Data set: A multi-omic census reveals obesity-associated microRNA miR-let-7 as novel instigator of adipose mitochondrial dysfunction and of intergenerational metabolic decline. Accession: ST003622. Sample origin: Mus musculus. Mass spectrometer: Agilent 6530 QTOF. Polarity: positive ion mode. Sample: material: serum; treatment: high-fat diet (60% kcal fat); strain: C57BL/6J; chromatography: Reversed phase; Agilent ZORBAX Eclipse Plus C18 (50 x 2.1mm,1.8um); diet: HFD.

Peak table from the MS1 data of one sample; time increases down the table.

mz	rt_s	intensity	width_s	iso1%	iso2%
320.121	61	8.8e2	3	-	-
394.900	61	6.9e2	8	-	-
214.836	61	1.2e3	6	-	-
228.019	61	8.2e2	1	-	-
254.826	61	2.1e3	7	-	-
209.018	61	1.2e3	2	-	-
244.080	61	1.2e3	4	-	-
448.667	61	9.3e2	6	-	-
121.140	62	3.5e3	7	-	-
115.038	62	2.9e3	4	-	-
104.071	62	2.6e3	4	-	-
206.047	62	1.8e3	4	-	-
220.036	62	1.5e3	5	-	-
212.839	62	1.3e3	8	-	-
380.930	62	1.2e3	2	-	-
508.623	62	8.4e2	4	-	-
238.855	62	7.8e2	5	-	-
273.048	62	2.5e3	4	-	-
254.823	62	2.3e3	3	-	-
323.007	62	2.1e3	9	-	-
205.065	62	1.8e3	5	-	-
212.841	62	1.3e3	7	-	-
173.041	62	8.8e2	7	-	-
548.612	62	7.6e2	2	-	-
404.943	62	7.2e2	3	-	-
180.900	62	1.6e3	6	-	-
344.981	62	1.4e3	5	-	-
390.708	62	9.7e2	6	-	-
188.127	63	2.4e3	4	-	-
402.940	63	1.5e3	6	-	-
430.697	63	1.5e3	9	-	-
287.902	63	9.7e2	3	-	-
456.711	63	9.7e2	4	-	-
380.212	63	9.6e2	1	-	-
211.103	63	8.3e2	2	-	-
396.207	63	7.7e2	2	-	-
386.721	63	7.1e2	2	-	-
274.791	63	6.8e2	5	-	-
366.223	63	4.0e3	2	27	-
347.026	63	1.4e3	4	-	-
369.005	63	1.1e3	4	-	-
312.783	63	1.0e3	8	-	-
488.657	63	8.6e2	10	-	-
316.777	63	8.2e2	4	-	-
158.962	63	7.8e2	3	-	-
265.140	63	3.5e3	2	18	-
144.065	63	2.9e3	6	-	-
191.042	63	2.3e3	4	-	-
141.068	63	1.8e3	4	-	-
155.055	63	1.4e3	4	-	-
369.011	63	1.2e3	3	-	-
282.840	63	1.2e3	8	-	-
287.118	63	9.7e2	3	-	-
181.009	63	9.3e2	4	-	-
208.891	63	8.3e2	7	-	-
450.664	63	7.8e2	4	-	-
518.856	63	7.7e2	7	-	-
340.796	63	7.6e2	4	-	-
137.068	63	7.4e2	3	-	-
404.936	63	7.1e2	3	-	-
292.195	63	7.1e2	3	-	-
345.861	63	6.7e2	5	-	-
180.123	64	2.5e3	2	-	-
222.882	64	2.1e3	8	-	-
129.078	64	1.4e3	3	-	-
280.845	64	1.2e3	2	-	-
370.744	64	9.6e2	8	-	-
134.040	64	9.5e2	3	-	-
224.876	64	9.5e2	7	-	-
367.138	64	9.1e2	3	-	-
263.013	64	8.8e2	5	-	-
460.906	64	8.0e2	4	-	-
512.817	64	6.6e2	3	-	-
190.145	64	3.8e3	3	-	-
162.213	64	3.7e3	4	-	-
206.895	64	1.2e3	8	-	-
231.140	64	1.2e3	5	-	-
258.820	64	1.1e3	2	-	-
98.987	64	1.0e3	3	-	-
338.800	64	8.6e2	2	-	-
177.163	64	8.0e2	2	-	-
142.943	64	4.1e3	17	-	-
250.152	64	1.6e3	2	-	-
344.986	64	1.2e3	5	-	-
220.032	64	1.2e3	4	-	-
520.857	64	8.5e2	8	-	-
356.773	64	6.9e2	5	-	-
120.988	65	1.6e3	2	-	-
247.025	65	1.3e3	3	-	-
158.916	65	7.3e2	14	-	-
241.018	65	6.7e2	3	-	-
119.018	65	2.7e3	4	-	-
150.113	65	2.2e3	3	-	-
104.993	65	8.8e2	5	-	-
280.092	65	3.0e3	11	-	-
271.039	65	1.4e3	9	-	-
165.093	65	6.8e2	4	-	-
225.035	66	3.5e3	10	-	-
90.978	66	1.7e3	6	-	-
128.105	66	8.5e2	4	-	-
